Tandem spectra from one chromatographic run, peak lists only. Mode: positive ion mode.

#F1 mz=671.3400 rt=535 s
181.026:22 182.030:6 245.095:7 283.110:7 284.113:9 313.120:18 314.124:20 315.127:9 369.183:53 370.187:75 371.190:46 557.207:6 558.212:36 559.213:49 613.276:5 614.274:56 615.277:100 671.333:56

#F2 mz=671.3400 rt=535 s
369.237:4 370.227:6 558.293:6 559.279:4 613.405:14 614.371:100 615.289:69 653.538:9 654.557:8

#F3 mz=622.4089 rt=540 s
184.056:100 604.541:11 605.487:6

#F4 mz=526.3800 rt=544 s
185.167:12 507.511:100 508.270:42

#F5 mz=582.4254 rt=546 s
104.107:19 108.856:6 128.903:6 130.140:8 133.085:8 147.110:5 160.203:6 167.798:6 221.012:6 238.259:7 258.729:5 283.264:100 283.999:8 447.262:6 459.011:8 526.257:20

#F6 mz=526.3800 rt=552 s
184.054:33 185.066:12 186.077:6 507.433:79 508.369:100

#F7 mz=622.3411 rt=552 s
184.069:10 481.396:5 503.253:9 506.333:11 562.336:100 563.258:15 604.424:18 605.473:6

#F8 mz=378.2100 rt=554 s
97.061:30 101.089:16 111.112:29 113.094:36 115.141:32 123.157:30 137.144:13 139.104:15 141.028:27 157.173:49 159.091:12 171.192:12 195.117:16 231.161:17 248.230:22 290.200:17 318.190:23 342.273:13 343.201:36 359.409:33 360.284:85 361.203:100

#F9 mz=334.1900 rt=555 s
97.112:30 99.110:15 101.031:33 109.093:11 111.068:7 115.102:24 123.015:9 125.146:10 131.104:12 157.159:31 167.082:13 169.172:27 171.150:19 173.059:7 187.236:6 215.094:30 229.202:10 271.011:7 274.338:7 299.169:17 316.250:70 317.129:100

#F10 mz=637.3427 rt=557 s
165.032:13 241.063:7 297.126:12 353.189:98 525.222:24 581.284:99 637.344:100

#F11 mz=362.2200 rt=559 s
97.109:12 99.038:14 101.075:10 111.147:5 113.025:13 115.128:4 141.145:5 157.037:9 285.186:6 302.288:6 327.200:12 343.344:8 344.308:31 345.202:100

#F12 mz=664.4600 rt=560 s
184.041:100 647.500:5 664.466:10

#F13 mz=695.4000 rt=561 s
507.039:6 565.300:9 607.434:6 635.437:13 637.356:100 677.537:15

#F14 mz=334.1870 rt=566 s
95.109:9 97.132:29 99.102:23 101.074:31 109.129:13 113.124:19 115.126:28 141.134:12 149.138:9 155.145:11 157.035:24 167.110:16 169.131:22 171.173:20 187.068:12 204.187:9 215.214:27 257.178:9 274.257:9 298.967:21 316.300:79 317.168:100

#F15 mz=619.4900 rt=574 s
339.270:100 601.472:6

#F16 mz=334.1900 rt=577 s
97.096:18 99.061:12 111.100:10 113.136:15 115.053:27 123.006:10 131.153:8 141.136:8 149.041:11 155.190:8 157.010:20 167.082:13 169.156:14 171.037:17 187.097:7 204.195:7 215.212:16 271.190:7 274.267:8 299.199:19 316.250:54 317.204:100

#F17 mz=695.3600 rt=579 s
293.126:20 379.148:24 393.251:26 413.125:38 451.223:26 481.067:30 505.335:20 507.326:26 521.375:24 535.213:23 549.462:25 565.299:57 581.386:27 607.400:33 621.410:21 633.431:26 635.208:100 637.366:52 659.370:63 676.778:31 677.521:98 678.454:33

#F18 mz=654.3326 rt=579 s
295.195:6 296.199:8 322.215:6 329.098:7 330.101:8 393.087:6 409.066:9 410.068:8 541.160:10 542.162:37 597.220:8 598.225:73 637.307:100

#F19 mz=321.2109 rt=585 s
109.137:5 123.059:6 179.045:4 191.225:5 193.203:6 221.255:4 233.084:19 247.267:4 261.026:21 263.157:9 275.215:13 277.269:5 279.108:10 285.244:15 293.050:4 303.191:100 304.152:9

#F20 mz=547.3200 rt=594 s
309.235:5 359.127:5 385.146:6 389.203:5 417.295:16 427.229:5 433.488:6 435.418:5 445.513:5 447.400:8 459.243:15 473.318:8 485.467:7 487.355:30 488.445:7 489.320:10 503.358:9 511.394:15 512.354:7 528.540:23 529.463:100 530.393:40

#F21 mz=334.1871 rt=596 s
97.096:24 99.107:15 101.102:26 109.139:20 113.114:21 115.000:28 123.066:23 125.141:8 130.994:7 149.166:23 157.169:21 167.126:14 169.114:31 171.134:35 215.148:20 241.188:8 271.229:8 298.092:7 299.177:25 306.258:8 316.267:48 317.128:100

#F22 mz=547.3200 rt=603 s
389.304:4 401.348:5 403.350:6 417.254:13 433.318:4 447.312:7 459.327:9 473.230:5 487.242:23 488.662:5 489.322:7 500.704:4 503.356:8 511.338:11 512.221:12 515.385:5 528.511:29 529.435:100 530.443:47 538.696:7

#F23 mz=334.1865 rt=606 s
97.066:28 101.095:27 109.102:21 111.103:9 113.052:31 115.041:22 123.128:14 127.103:11 157.135:16 167.044:19 169.073:21 171.184:24 181.128:8 187.064:10 204.189:9 215.196:20 274.158:16 276.273:11 289.278:8 299.140:17 316.253:60 317.136:100

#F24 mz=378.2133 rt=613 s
99.065:46 101.103:18 111.050:17 113.087:23 115.122:19 123.021:18 139.040:9 141.088:22 142.135:8 151.120:8 157.131:46 159.151:14 171.164:9 248.161:24 301.168:10 315.156:12 318.198:28 342.359:11 343.231:19 359.317:21 360.226:84 361.181:100

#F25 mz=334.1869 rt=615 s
97.065:44 99.139:21 101.060:38 109.049:10 111.113:13 113.057:19 115.147:28 125.140:10 131.168:16 141.055:10 149.185:15 157.069:26 167.177:16 169.151:38 171.189:19 215.033:31 270.972:8 274.154:16 299.138:23 306.349:10 316.257:60 317.166:100

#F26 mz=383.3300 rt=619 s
123.046:7 137.098:5 157.103:5 163.211:4 165.171:4 179.123:4 193.107:4 209.160:4 225.168:4 237.202:5 251.124:5 253.135:14 267.224:5 281.145:4 295.201:13 309.186:4 323.218:16 325.238:4 337.298:7 347.215:7 365.276:64 383.334:100

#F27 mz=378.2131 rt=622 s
97.086:50 99.025:66 101.044:24 111.088:10 113.036:23 115.034:36 123.118:27 125.129:9 137.120:12 141.149:19 142.095:9 157.101:20 231.131:9 248.259:19 318.305:13 333.324:12 342.234:9 343.148:24 359.309:27 360.279:77 361.198:100 378.210:35

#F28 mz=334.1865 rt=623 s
101.114:34 109.095:10 111.092:14 113.112:11 115.127:11 123.149:15 125.145:6 131.152:7 141.056:10 149.194:12 155.066:10 157.138:18 167.090:11 169.088:18 171.067:19 179.137:5 215.241:10 276.009:8 298.158:6 299.142:20 316.217:44 317.209:100

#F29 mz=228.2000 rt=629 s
169.107:6 170.116:16 175.151:38 193.161:87 210.158:29 211.189:100

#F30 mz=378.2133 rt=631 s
97.131:38 99.123:67 113.084:21 123.109:25 131.070:11 137.128:9 139.165:10 141.061:25 151.151:9 157.110:40 159.187:13 195.134:10 227.255:10 231.098:11 248.202:27 290.242:15 318.211:18 342.270:10 343.322:26 359.323:29 360.291:90 361.175:100

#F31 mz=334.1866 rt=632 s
97.036:23 99.107:17 101.070:19 109.026:11 110.938:14 113.047:20 115.049:22 123.073:11 131.099:12 141.031:10 143.098:8 149.041:15 155.097:8 157.100:9 167.102:9 169.121:25 171.026:27 215.184:10 274.216:11 299.288:17 316.281:37 317.183:100

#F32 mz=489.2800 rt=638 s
255.190:5 283.186:6 297.177:5 299.176:5 317.186:7 328.391:5 359.164:5 377.290:15 401.234:14 411.299:4 415.262:5 427.321:6 429.301:15 431.314:8 443.371:5 445.428:10 453.431:10 454.383:7 471.281:100 472.337:37 480.208:7 480.889:28

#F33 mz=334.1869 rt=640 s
97.114:22 99.136:22 101.085:19 109.151:10 115.150:18 123.068:11 131.155:7 139.161:7 141.182:7 149.134:9 155.127:7 157.079:16 167.197:14 169.201:17 171.096:21 204.228:9 215.245:14 257.139:10 288.294:8 299.285:12 316.260:40 317.244:100

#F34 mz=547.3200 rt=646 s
277.962:6 343.166:6 371.268:4 400.342:5 414.327:6 417.232:16 427.305:7 428.396:22 433.305:7 443.353:5 447.156:6 459.271:9 487.370:16 488.864:6 489.496:8 501.262:6 503.399:9 511.308:13 512.313:10 528.540:36 529.423:100 530.290:45

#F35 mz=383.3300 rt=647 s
123.090:6 137.020:7 157.145:4 181.074:4 193.108:3 195.116:4 211.169:4 223.185:3 225.119:4 239.210:4 247.218:5 251.092:4 253.127:14 267.148:5 269.124:4 295.186:12 309.209:5 323.249:13 337.366:6 347.160:8 365.245:58 383.325:100

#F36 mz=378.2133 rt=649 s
95.132:13 97.121:35 111.038:29 113.130:23 115.006:31 123.090:36 125.149:12 127.053:11 137.165:14 141.088:19 155.140:10 157.134:47 171.203:12 231.176:18 248.199:26 315.215:11 318.145:24 334.354:10 343.220:21 359.393:14 360.304:98 361.216:100

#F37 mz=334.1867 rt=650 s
97.084:23 99.108:20 101.086:26 109.082:19 113.041:20 115.066:20 123.090:12 131.131:9 141.120:6 156.972:16 167.159:11 169.143:32 171.193:19 203.250:7 204.202:7 215.187:20 257.141:6 274.228:14 298.280:7 299.211:19 316.158:43 317.204:100

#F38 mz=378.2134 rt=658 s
95.108:8 99.069:56 111.148:24 113.061:25 115.135:32 123.070:25 125.154:11 139.166:10 141.089:12 157.060:47 159.145:13 181.094:11 195.145:11 231.208:11 248.219:19 315.301:10 318.229:34 320.346:8 336.230:10 343.236:33 360.316:75 361.233:100

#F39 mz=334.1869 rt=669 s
97.078:16 99.114:14 101.051:28 109.126:12 113.030:21 115.078:22 123.143:12 125.102:7 131.057:9 149.185:12 157.090:26 167.162:13 169.035:29 171.056:23 187.080:6 204.228:9 215.175:19 271.217:11 274.253:6 299.129:22 316.302:43 317.117:100

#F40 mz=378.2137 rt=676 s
97.074:29 99.047:55 109.121:11 111.150:22 113.065:23 115.099:30 141.177:25 155.176:10 157.069:40 159.174:9 171.190:11 195.200:10 248.265:21 290.323:10 318.092:27 320.369:10 334.284:14 342.251:15 343.173:32 359.344:25 360.255:100 361.152:72

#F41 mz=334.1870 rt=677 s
99.103:17 101.070:29 109.126:12 111.099:15 113.059:25 115.136:14 123.116:8 131.095:9 141.168:8 149.175:11 155.135:9 157.130:13 167.154:16 169.084:32 171.197:22 215.151:14 257.216:9 274.217:11 299.187:29 306.309:8 316.154:56 317.236:100

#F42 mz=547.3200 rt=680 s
265.246:5 295.170:7 303.169:5 401.231:5 403.164:5 415.244:6 417.106:19 433.272:5 443.368:6 447.338:5 459.330:16 471.291:5 473.318:5 485.386:6 487.215:17 489.304:19 503.360:7 511.471:11 512.258:11 528.691:36 529.437:100 530.343:31

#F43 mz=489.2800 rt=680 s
113.059:5 123.042:5 123.081:5 133.087:4 137.058:4 195.101:4 204.982:25 222.992:16 255.121:6 265.004:7 269.135:4 283.116:6 291.126:4 317.107:79 335.118:100 353.129:10 377.128:10 471.424:4

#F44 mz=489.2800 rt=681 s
265.127:6 269.214:7 283.100:8 317.163:57 335.220:17 357.222:9 359.260:10 375.318:6 377.166:86 385.323:8 401.400:16 415.228:6 427.480:5 429.233:22 431.259:13 445.277:14 453.420:16 454.298:13 470.418:19 471.408:100 472.329:38 480.871:25

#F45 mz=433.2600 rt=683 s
123.132:7 205.239:5 211.117:5 311.342:6 317.254:5 319.198:7 320.976:10 329.289:5 333.220:5 345.222:10 359.265:6 373.252:22 374.283:6 375.242:12 377.188:5 387.304:9 388.340:6 389.367:9 397.355:14 398.285:15 415.327:100 416.243:94

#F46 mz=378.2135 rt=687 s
97.097:27 99.103:39 111.150:19 113.012:30 115.109:31 123.123:19 131.131:7 139.169:12 141.156:19 157.129:40 231.185:13 248.242:31 289.272:7 315.250:10 318.243:18 319.224:10 320.275:7 333.221:11 342.376:12 343.277:17 360.305:80 361.209:100

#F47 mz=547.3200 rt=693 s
267.185:5 303.162:4 377.188:5 415.353:5 417.278:15 433.443:5 443.223:5 447.378:5 459.438:12 473.386:5 485.351:4 487.215:27 489.313:17 501.408:5 502.350:5 503.371:13 511.485:11 512.360:6 515.426:6 528.527:21 529.461:100 530.366:31

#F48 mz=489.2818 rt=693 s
123.042:6 123.081:4 133.086:5 160.991:6 187.101:5 204.981:48 209.079:5 222.992:35 255.122:4 265.004:5 291.128:12 317.107:78 330.247:5 335.117:100 353.128:8 471.424:5

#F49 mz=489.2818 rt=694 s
255.200:10 265.121:7 283.184:6 317.094:67 329.280:9 335.220:22 359.307:12 373.369:9 376.443:9 377.178:97 401.317:13 429.263:17 431.345:14 443.351:10 445.361:13 453.371:15 454.323:14 457.405:6 470.676:18 471.422:100 472.305:43 480.853:29

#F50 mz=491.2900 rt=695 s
289.296:6 303.177:7 305.158:6 307.182:6 317.239:6 319.173:10 361.324:9 377.088:16 378.151:10 389.351:8 391.180:8 403.288:23 417.203:6 429.425:11 431.228:29 433.302:26 445.395:15 447.147:17 455.332:18 456.309:18 473.433:100 474.320:43

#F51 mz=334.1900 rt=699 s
97.101:23 101.114:20 111.071:6 113.072:9 123.140:9 131.163:8 139.111:8 149.106:10 151.194:6 157.086:14 169.054:19 171.184:17 183.197:6 204.145:9 215.239:20 220.252:9 241.161:7 274.080:15 292.171:6 299.119:13 316.182:46 317.184:100

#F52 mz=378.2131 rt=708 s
95.134:14 97.115:34 99.050:53 101.126:12 111.142:24 113.097:26 123.077:15 141.123:33 142.119:11 157.151:30 195.166:12 231.051:15 248.071:23 263.022:8 287.281:8 318.205:31 327.293:8 342.336:12 343.242:17 359.287:24 360.274:100 361.190:81

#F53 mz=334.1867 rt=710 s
95.090:9 99.105:16 101.086:24 109.113:21 111.129:18 113.078:14 115.072:19 123.140:14 131.102:10 141.164:8 149.015:12 157.092:25 167.111:21 169.091:32 171.156:17 201.145:8 215.081:20 274.208:8 276.187:10 299.183:28 316.284:54 317.163:100

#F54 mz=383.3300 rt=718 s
123.057:14 137.011:13 157.148:7 165.162:6 181.054:7 193.172:7 195.136:7 225.196:8 237.153:9 239.144:12 251.166:8 253.209:30 267.229:8 269.168:7 281.131:7 295.178:24 309.041:8 323.188:27 325.260:8 337.405:10 347.306:14 365.247:100

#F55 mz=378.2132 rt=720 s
99.033:59 101.053:33 109.061:11 111.136:24 113.068:28 115.077:35 123.097:22 141.107:38 142.044:16 157.152:47 158.974:14 168.949:10 195.222:22 203.156:12 231.171:11 248.234:28 318.174:32 319.311:11 343.207:31 359.398:29 360.266:99 361.193:100

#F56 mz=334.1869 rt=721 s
97.109:23 99.109:14 101.115:29 109.075:18 111.136:19 113.008:24 123.049:8 131.147:11 141.150:8 149.077:20 157.139:16 167.131:14 169.076:31 171.134:26 204.114:10 215.153:18 274.275:17 283.291:8 299.159:8 306.123:8 316.276:56 317.140:100

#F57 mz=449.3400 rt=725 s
205.152:5 239.254:5 291.157:5 305.294:5 319.196:12 321.239:5 333.282:5 335.197:20 361.276:11 375.316:5 389.264:29 391.271:7 403.172:14 404.152:6 405.268:11 407.316:7 413.389:10 414.269:6 421.456:5 431.296:100 432.194:29 449.342:54

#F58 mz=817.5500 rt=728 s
219.151:8 576.262:76 632.318:100 688.447:18

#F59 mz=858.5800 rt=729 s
398.270:23 427.216:25 500.316:26 530.328:22 674.600:24 700.600:25 721.649:22 728.516:39 737.283:44 773.681:32 781.525:22 797.482:26 798.610:67 800.514:39 804.854:28 812.531:23 815.694:22 822.385:44 823.405:41 839.714:32 840.579:100 841.647:93

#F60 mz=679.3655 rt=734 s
379.282:13 391.275:14 435.337:16 449.270:13 475.454:14 491.172:23 493.366:13 507.428:12 533.448:14 547.520:14 549.328:42 579.346:13 591.384:20 605.554:17 619.462:56 621.434:39 623.463:17 633.524:16 635.429:30 660.933:16 661.595:100 662.555:95

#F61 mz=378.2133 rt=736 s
97.002:27 99.098:40 101.123:18 111.130:17 113.133:16 115.117:25 123.123:20 137.122:14 139.130:7 141.062:13 142.146:8 157.157:30 159.083:10 171.089:8 231.207:9 248.145:23 278.243:9 315.358:11 318.155:21 343.173:21 360.110:100 361.201:70

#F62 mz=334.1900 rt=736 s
99.077:15 101.137:34 109.095:12 111.126:13 113.031:24 115.155:26 123.081:17 131.102:8 149.078:19 157.066:21 167.060:15 169.165:23 215.210:20 217.122:10 271.160:11 274.280:10 290.217:7 292.185:10 298.361:14 299.202:14 316.249:59 317.180:100

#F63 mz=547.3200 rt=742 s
295.263:5 305.263:5 341.174:4 417.254:20 421.246:4 458.414:4 459.296:11 471.319:8 473.217:8 487.261:21 489.309:12 500.584:4 501.429:8 503.470:9 510.752:5 511.539:9 512.296:13 528.458:21 529.438:100 530.360:50 538.113:8

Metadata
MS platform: LTQ Velos ETD
Run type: pooled QC
Method: LC-MS/MS lipidomics, positive mode
Study: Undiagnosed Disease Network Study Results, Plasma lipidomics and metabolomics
